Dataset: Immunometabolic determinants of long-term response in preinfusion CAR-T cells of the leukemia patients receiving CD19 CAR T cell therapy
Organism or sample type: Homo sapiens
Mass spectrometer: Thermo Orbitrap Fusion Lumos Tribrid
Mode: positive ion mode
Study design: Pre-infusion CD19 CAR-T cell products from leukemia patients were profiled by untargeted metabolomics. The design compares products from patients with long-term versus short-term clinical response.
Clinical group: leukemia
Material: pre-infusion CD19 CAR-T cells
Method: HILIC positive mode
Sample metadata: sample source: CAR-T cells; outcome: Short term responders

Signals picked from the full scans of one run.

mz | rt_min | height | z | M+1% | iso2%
130.1590 | 6.16 | 1.0e6 | - | - | -
115.0865 | 6.16 | 8.4e5 | - | - | -
218.1387 | 6.16 | 8.0e5 | 1 | 11 | -
97.0760 | 6.16 | 5.4e5 | - | - | -
189.1450 | 6.16 | 4.3e5 | - | - | -
166.1570 | 6.16 | 3.2e5 | - | - | -
189.0305 | 6.16 | 2.4e5 | - | - | -
187.1442 | 6.16 | 2.2e5 | - | - | -
121.1575 | 6.16 | 2.2e5 | - | - | -
329.0053 | 6.16 | 1.9e5 | - | - | -
537.8788 | 6.16 | 1.4e5 | - | - | -
262.9815 | 6.16 | 1.2e5 | - | - | -
274.2742 | 6.16 | 1.1e5 | - | - | -
200.0046 | 6.16 | 9.4e4 | - | - | -
87.0916 | 6.18 | 4.2e5 | - | - | -
87.0553 | 6.18 | 4.2e5 | - | - | -
83.0603 | 6.19 | 6.7e5 | 1 | 7 | -
139.0502 | 6.19 | 1.7e5 | - | - | -
131.1179 | 6.20 | 1.0e6 | - | - | -
122.0964 | 6.20 | 7.7e5 | - | - | -
80.9478 | 6.20 | 4.6e5 | - | - | -
285.1024 | 6.20 | 2.3e5 | - | - | -
178.2855 | 6.20 | 1.8e5 | - | - | -
322.0550 | 6.20 | 1.7e5 | - | - | -
242.8477 | 6.20 | 1.1e5 | - | - | -
364.0396 | 6.20 | 1.1e5 | - | - | -
95.0855 | 6.20 | 9.7e4 | - | - | -
178.1227 | 6.20 | 9.3e4 | - | - | -
211.1269 | 6.20 | 1.3e5 | - | - | -
122.0964 | 6.22 | 7.0e5 | - | - | -
87.0917 | 6.22 | 4.3e5 | - | - | -
184.8890 | 6.22 | 1.1e5 | - | - | -
132.1212 | 6.24 | 9.9e4 | - | - | -
130.1590 | 6.25 | 8.5e5 | - | - | -
328.0629 | 6.25 | 5.0e5 | - | - | -
80.9478 | 6.25 | 4.4e5 | - | - | -
107.9668 | 6.25 | 2.2e5 | - | - | -
82.9448 | 6.25 | 1.9e5 | - | - | -
244.9541 | 6.25 | 1.7e5 | - | - | -
302.9398 | 6.25 | 1.5e5 | - | - | -
